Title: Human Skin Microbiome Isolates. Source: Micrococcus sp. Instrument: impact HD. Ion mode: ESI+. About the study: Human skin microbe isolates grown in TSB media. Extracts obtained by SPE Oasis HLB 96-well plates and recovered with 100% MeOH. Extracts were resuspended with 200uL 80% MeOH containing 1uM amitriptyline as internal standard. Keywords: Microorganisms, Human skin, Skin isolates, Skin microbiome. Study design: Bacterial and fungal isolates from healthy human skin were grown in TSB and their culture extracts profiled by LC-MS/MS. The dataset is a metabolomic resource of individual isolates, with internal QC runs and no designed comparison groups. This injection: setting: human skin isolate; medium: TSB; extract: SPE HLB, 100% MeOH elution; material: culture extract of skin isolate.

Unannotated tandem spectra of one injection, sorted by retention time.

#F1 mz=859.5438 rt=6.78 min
859.5433  100
725.4374  3
194.9849  2
739.4464  2
198.9564  1
740.4597  1
857.1935  1

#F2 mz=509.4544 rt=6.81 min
509.4518  100
95.0561  33
109.0733  22
123.0913  18
111.0900  16
171.0411  13
283.2522  13
256.2494  13
137.1081  11
81.0385  10
151.1241  8
71.0519  8
211.1897  7
97.0719  7
86.0732  5
184.8704  4
85.0698  4
507.2967  4

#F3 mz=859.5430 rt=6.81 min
859.5422  100
725.4410  2
194.9832  1
523.4680  1
198.9567  1
739.4665  1
726.4417  1
857.2053  1
725.3513  1
184.0542  1
640.9563  1
857.5202  1

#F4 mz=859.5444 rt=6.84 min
859.5452  100
725.4384  4
194.9842  3
198.9579  3
740.4595  2
177.0916  1
857.5971  1

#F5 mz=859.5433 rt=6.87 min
859.5442  100
725.4382  9
857.1911  6
194.9805  6
740.4504  4
523.4669  3
726.4359  2
739.4553  2
509.4608  2

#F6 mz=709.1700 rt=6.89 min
707.1706  100
709.1686  46
535.4688  13
537.4857  11
538.4874  6
523.4691  5
536.4750  5
194.9848  5
299.2468  2
495.2645  2
196.9893  2
357.0590  2
198.9554  2
607.3907  2
97.0716  2
237.2082  1
663.4454  1
510.4507  1
225.2032  1
359.0612  1
195.9878  1
358.0612  1
311.2809  1
341.2581  1
551.3279  1
300.2484  1
311.2495  1
608.3972  1

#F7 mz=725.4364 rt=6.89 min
725.4354  100
685.4387  82
198.9564  78
194.9839  54
686.4384  43
551.5015  22
535.4685  13
355.2725  9
216.9686  8
537.4935  8
552.5032  8
483.2030  8
497.2261  8
109.0733  7
341.2597  7
495.2675  6
299.2469  5
123.0900  5
687.4399  5
557.4498  4
475.2382  4
551.3217  4
356.2746  4
461.2326  4
287.1775  4
176.9751  4
663.4539  4
342.2610  4

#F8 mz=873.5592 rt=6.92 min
873.5598  100
194.9836  6
703.4543  2
509.4522  1
704.4525  1
725.4365  1

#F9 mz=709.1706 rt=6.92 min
707.1716  100
709.1686  40
535.4698  11
537.4860  10
538.4879  5
523.4675  4
194.9834  4
551.3251  3
536.4755  3
607.3851  2
495.2645  2
524.4755  1
663.4576  1
198.9540  1
299.2474  1
95.0553  1
707.4745  1
111.0911  1
284.9974  1
196.9890  1
341.2576  1
357.0616  1

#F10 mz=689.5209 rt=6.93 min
686.4403  100
369.2548  55
355.2385  54
145.0258  51
194.9843  38
687.4426  31
127.0129  27
211.1886  25
373.2519  25
109.0008  18
111.0900  17
225.2050  16
285.2298  16
95.0551  15
299.2457  15
387.2693  14
137.1086  14
356.2430  14
123.0910  14
97.0717  13
370.2614  13
521.4545  13
207.1934  12
84.9985  11
109.0743  10
523.4693  9
374.2514  9
96.9984  8

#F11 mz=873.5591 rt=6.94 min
873.5594  100
194.9834  3
703.4528  1
509.4597  1

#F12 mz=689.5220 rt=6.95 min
686.4417  100
369.2558  42
355.2400  42
145.0258  38
687.4438  33
194.9839  25
127.0136  19
211.1895  17
373.2530  17
109.0018  15
84.9963  14
111.0892  13
137.1079  13
109.0733  12
123.0914  12
370.2584  11
97.0720  11
299.2481  11
95.0556  11
521.4557  10
387.2683  10
96.9989  9
356.2422  9
285.2311  7
225.2083  7
523.4660  6
207.1940  6
85.0708  6

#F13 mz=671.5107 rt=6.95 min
311.2841  100
283.2516  50
299.2474  48
355.2377  44
285.2301  40
369.2574  34
108.9991  24
668.6214  23
312.2898  19
496.4437  18
300.2520  18
669.6245  18
183.0464  17
286.2295  16
356.2401  13
137.1103  13
109.0744  12
97.0717  12
95.0565  12
127.0126  11
123.0907  10
313.2307  8
284.2518  8
327.2416  8
211.1886  7
495.4395  7
359.0227  7
96.9982  6

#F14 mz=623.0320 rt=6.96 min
623.0318  100
540.0041  100
477.9863  36
558.0140  35
393.9636  24
475.9903  24
455.9826  20
413.9708  16
415.9668  14
331.9441  13
541.0062  10
351.9514  10
457.9796  7
289.9321  6
329.9484  5
373.9579  5
353.9451  5
287.9346  4
291.9269  4
269.9243  4
395.9594  4

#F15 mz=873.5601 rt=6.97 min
873.5596  100
194.9843  5
703.4525  2
509.4528  1
739.4480  1
704.4539  1
725.4398  1
726.4340  1

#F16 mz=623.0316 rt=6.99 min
540.0042  100
623.0317  94
477.9845  39
558.0147  33
475.9896  22
393.9641  20
455.9830  20
415.9662  15
413.9700  15
331.9442  12
541.0069  10
351.9516  8
457.9780  7
289.9311  6
333.9396  5
353.9480  5
291.9275  5
373.9563  5
287.9356  4
395.9601  4

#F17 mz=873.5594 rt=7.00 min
873.5582  100
194.9835  4
703.4564  1
509.4532  1
704.4608  1
726.4476  1

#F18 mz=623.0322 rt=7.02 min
540.0038  100
623.0316  93
477.9852  36
558.0153  30
475.9893  21
393.9639  20
455.9825  19
413.9708  15
415.9663  15
331.9440  13
351.9523  9
541.0067  9
289.9315  6
457.9786  5
329.9482  5
333.9400  5
290.9159  4
353.9454  4
373.9559  4
287.9359  4
269.9239  4
291.9262  4

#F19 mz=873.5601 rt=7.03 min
873.5578  100
194.9836  7
703.4529  3
704.4561  2
725.4467  2
509.4500  1
705.4525  1
739.4424  1
726.4464  1
198.9553  1
145.0279  1
195.9881  1
740.4536  1

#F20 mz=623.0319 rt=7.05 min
623.0312  100
540.0034  98
477.9849  40
558.0146  31
475.9892  23
393.9633  21
455.9840  19
413.9694  14
415.9653  14
331.9434  12
541.0075  10
351.9506  9
289.9319  8
457.9779  7
373.9558  5
353.9470  5
290.9174  4
333.9397  4

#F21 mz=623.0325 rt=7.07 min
540.0040  100
623.0318  94
558.0151  35
477.9847  34
475.9898  25
393.9635  25
455.9842  19
415.9667  16
413.9701  15
331.9446  12
541.0079  9
351.9515  9
457.9782  7
289.9323  6
269.9240  5
125.9655  5
290.9151  5
395.9603  5
353.9478  5
478.9847  5
291.9265  4

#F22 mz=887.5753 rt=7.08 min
887.5752  100
194.9840  4
717.4681  2
718.4721  1
523.4733  1

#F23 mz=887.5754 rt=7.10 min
887.5751  100
194.9846  2
717.4703  1

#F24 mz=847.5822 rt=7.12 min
299.2468  100
369.2554  74
300.2499  22
370.2603  15
297.2290  12
183.0444  12
327.2422  11
127.0123  10
523.4696  8
201.0583  8
425.2847  7
123.0911  6
387.2666  6
225.2053  6
109.0020  6
407.2714  5
137.1098  5
145.0273  5
243.2174  4
443.2942  4
301.2551  4
151.1244  4
207.1932  4
97.0723  4
81.0396  4
109.0735  4
111.0883  3
96.9995  3

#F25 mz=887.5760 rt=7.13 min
887.5753  100
194.9837  1
717.4693  1

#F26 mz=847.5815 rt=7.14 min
299.2471  100
369.2551  74
300.2513  29
370.2581  20
297.2293  16
127.0130  14
201.0579  14
183.0461  11
109.0004  11
207.1926  11
407.2773  9
523.4694  9
123.0910  7
137.1071  7
145.0260  7
96.9981  6
84.9973  6
327.2433  6
95.0565  6
443.2932  5
225.2065  5
383.2682  5
125.1069  5
261.2264  5
171.0453  5
425.2862  5
103.0114  5
183.0713  4

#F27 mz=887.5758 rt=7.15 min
887.5755  100
194.9840  4
717.4700  1
718.4699  1
523.4678  1
739.4538  1
524.4780  1
387.2664  1

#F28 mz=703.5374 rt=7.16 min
194.9843  100
369.2559  66
387.2665  26
145.0267  25
370.2595  20
299.2475  17
127.0127  16
509.4517  15
207.1934  12
225.2053  12
109.0010  12
111.0893  11
137.1086  9
123.0900  9
510.4612  8
125.1075  8
95.0556  8
151.1248  7
607.3914  7
109.0744  7
84.9971  7
551.3286  6
96.9994  5
663.4559  5
97.0712  5
243.2185  5
495.2657  4
85.0690  4

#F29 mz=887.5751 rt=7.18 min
887.5751  100
194.9842  3
717.4710  1
523.4702  1

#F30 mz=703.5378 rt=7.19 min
194.9844  100
369.2558  51
145.0261  25
509.4520  20
387.2671  17
127.0136  14
370.2591  13
123.0913  13
109.0005  12
225.2051  12
299.2457  12
109.0734  11
137.1082  9
510.4562  8
551.3271  8
207.1920  8
111.0889  8
607.3891  7
95.0553  7
97.0715  7
84.9973  7
663.4588  6
495.2615  6
151.1245  6
195.9872  5
243.2167  5
125.1062  5
81.0380  4

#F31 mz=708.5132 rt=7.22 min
551.3267  100
607.3890  78
495.2632  70
537.4860  51
663.4562  46
608.3938  41
552.3311  28
523.4715  27
535.4683  26
496.2673  22
664.4569  21
194.9865  21
439.1997  15
553.3337  10
538.4903  9
705.4686  9
665.4540  8
299.2476  8
370.2600  7
511.4604  7
536.4780  7
123.0908  6
95.0559  6
341.2580  6
196.9884  6
609.3964  6
111.0899  6
109.0732  5

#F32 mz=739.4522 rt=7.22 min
739.4525  100
198.9564  62
299.0508  11
497.2173  9
475.2438  9
216.9697  8
239.0795  5
341.2595  5
423.1801  5
737.4400  5
149.0219  5
415.0319  4
287.1859  4
665.4138  4
685.4397  4
359.0175  4
167.0353  3
509.4433  3
299.2498  3
194.9824  3
551.3293  3
523.4757  2
147.0434  2
342.2621  2
565.5199  2
424.1912  2
199.9581  2
225.0233  2

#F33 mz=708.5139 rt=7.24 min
551.3279  100
607.3913  100
495.2660  99
663.4530  68
537.4858  55
608.3942  47
535.4695  36
194.9829  34
664.4561  32
552.3322  31
496.2674  30
523.4696  28
439.2001  18
538.4879  18
299.2446  12
665.4633  10
524.4680  9
536.4757  9
553.3277  9
109.0733  8
609.3909  8
497.2635  8
196.9868  7
705.2126  7
705.4754  7
706.2080  6
95.0576  6
311.2861  5

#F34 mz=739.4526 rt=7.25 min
739.4518  100
198.9560  62
299.0505  20
359.0194  11
497.2132  8
287.1829  7
685.4360  7
216.9665  7
475.2401  7
281.0379  6
423.1858  6
225.0248  6
239.0774  5
341.2593  5
167.0321  5
149.0227  4
737.4427  4
300.0526  4
415.0299  4
355.0592  4
199.9567  3
565.5189  3
369.2913  3
509.4520  3
301.0531  3
360.0175  3
476.2508  3
221.0694  3

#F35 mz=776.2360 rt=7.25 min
355.0616  100
299.0516  44
359.0197  35
356.0616  34
223.0462  32
371.0930  28
284.9972  21
429.0839  19
357.0607  18
300.0512  12
281.0381  11
360.0207  11
341.0069  9
445.1154  9
372.0916  9
297.0720  9
301.0481  8
225.0318  8
430.0828  7
149.0223  7
266.9871  6
373.0770  6
167.0343  6
194.9834  6
361.0179  5
285.9980  5
224.0495  5
221.0661  5

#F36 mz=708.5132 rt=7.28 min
551.3267  100
607.3898  83
495.2625  81
663.4545  55
664.4573  38
552.3308  33
608.3929  30
537.4839  28
496.2658  26
194.9844  23
535.4683  19
523.4692  16
439.1958  15
665.4615  11
553.3328  11
538.4878  10
536.4780  9
609.3968  9
524.4712  8
705.2037  7
706.2120  5
511.4619  5
195.9873  4
705.4710  4
440.1994  4
137.1093  4
497.2691  4
383.1317  3

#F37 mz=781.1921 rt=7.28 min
781.1894  100
357.0587  25
355.0619  20
356.0622  17
299.0546  10
124.0608  9
223.0486  9
431.0835  9
523.4714  9
361.0191  8
371.0925  7
373.0908  7
359.0215  7
301.0498  7
284.9988  5
300.0492  5
524.4752  5
360.0186  5
372.0927  5
286.9968  5
358.0594  5
225.0281  4
551.3254  4
149.0211  4
341.0094  4
285.9945  4
607.3992  4
663.4579  4

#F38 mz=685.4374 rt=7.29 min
685.4368  100
510.4585  1

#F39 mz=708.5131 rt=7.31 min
607.3901  100
551.3266  98
495.2637  83
663.4529  76
664.4557  43
552.3287  39
608.3940  36
537.4858  30
523.4685  24
194.9862  20
496.2648  20
439.2012  18
535.4705  13
609.3989  11
538.4877  11
553.3300  10
665.4539  7
706.2137  7
137.1060  6
511.4529  6
497.2742  5
440.2048  5
524.4706  5
299.2477  5
705.4669  5
195.9876  4
383.1321  4
196.9920  4

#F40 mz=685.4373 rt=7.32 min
685.4372  100
510.4578  1

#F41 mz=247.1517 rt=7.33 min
124.0610  100
148.0638  28
165.0935  11
107.0322  11
125.0622  6
83.0288  5
189.0954  4
120.0534  3
149.0626  3

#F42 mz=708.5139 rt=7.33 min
551.3256  100
607.3912  94
495.2634  86
663.4548  70
552.3307  41
608.3940  39
664.4590  36
537.4858  31
496.2675  29
523.4706  29
194.9837  18
535.4711  16
439.2003  12
609.3956  10
553.3287  8
538.4912  7
524.4711  7
705.4661  6
665.4584  6
536.4691  5
299.2442  5
95.0546  5
497.2798  4
198.9548  4
511.4574  4
440.2008  4
97.0721  4
109.0717  4

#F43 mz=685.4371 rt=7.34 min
685.4373  100
510.4604  2

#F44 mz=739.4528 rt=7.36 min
739.4519  100
198.9562  71
475.2388  9
216.9666  7
287.1833  6
497.2230  5
176.9714  4
423.1802  3
299.2502  3
551.3223  3
565.5105  2
476.2474  2
685.4407  2
509.4461  2
194.9851  2
80.0181  2
523.4702  2
607.3865  2
721.4467  2
200.9611  2
369.2902  2
737.4624  2
524.4711  2
665.4111  2
299.0533  2
498.2304  2
190.8818  1
288.1867  1

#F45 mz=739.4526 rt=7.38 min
739.4525  100
198.9561  72
497.2239  8
475.2397  7
216.9682  7
287.1841  5
497.2641  5
423.1777  4
176.9725  4
685.4394  3
523.4687  3
607.3755  2
199.9607  2
566.5234  2
299.2444  2
565.5161  2
509.4593  2
498.2299  2
737.4825  2
551.5043  2
281.0431  2
665.4293  2
194.9865  2
686.4407  1
479.2121  1
721.4353  1
551.3267  1
124.9116  1

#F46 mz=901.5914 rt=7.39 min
901.5899  100
739.4477  11
740.4507  4
198.9536  3
194.9852  3
725.4414  2
523.4760  2
524.4672  1
731.4703  1

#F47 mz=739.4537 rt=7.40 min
739.4515  100
198.9555  71
497.2230  9
475.2415  9
497.2680  8
216.9663  7
287.1847  5
685.4333  4
176.9722  3
423.1910  3
523.4681  3
498.2715  2
199.9595  2
495.2568  2
476.2532  2
299.2482  2
721.4321  2
551.3235  2
563.4612  2
401.1945  2
737.4172  1
665.4129  1
341.2574  1
607.3856  1
509.4485  1
566.5047  1
95.0540  1
235.1162  1

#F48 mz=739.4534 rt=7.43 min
739.4537  100
198.9559  68
497.2673  17
475.2398  10
216.9667  9
497.2238  6
287.1837  4
498.2718  4
563.4603  4
423.1797  4
476.2456  4
685.4308  3
523.4692  3
194.9833  2
721.4458  2
498.2231  2
565.5155  2
737.4351  2
299.2492  2
737.4973  2
176.9710  2
499.2654  2
200.9612  1
424.1897  1
469.2672  1
477.2534  1
666.4176  1
551.3299  1

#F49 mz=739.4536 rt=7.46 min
739.4515  100
198.9555  71
497.2687  11
216.9686  10
475.2401  10
497.2240  8
287.1829  6
498.2720  3
199.9606  3
498.2313  3
737.4507  3
423.1846  2
563.4622  2
299.2424  2
565.5204  2
476.2440  2
176.9729  2
551.3223  2
194.9813  2
722.4573  1
665.4235  1
523.4793  1
469.2666  1
566.5206  1
608.3906  1
524.4720  1
341.2577  1
607.3929  1

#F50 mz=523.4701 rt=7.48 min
523.4688  100
109.0736  22
123.0915  20
95.0545  20
137.1084  18
111.0889  17
97.0711  16
85.0693  12
81.0400  11
207.1916  10
327.2416  10
190.8824  7
71.0506  7
110.0731  7
151.1270  7

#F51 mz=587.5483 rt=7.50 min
587.5470  100
558.0136  17
586.0407  6
437.1914  4
584.2983  3
475.9899  2
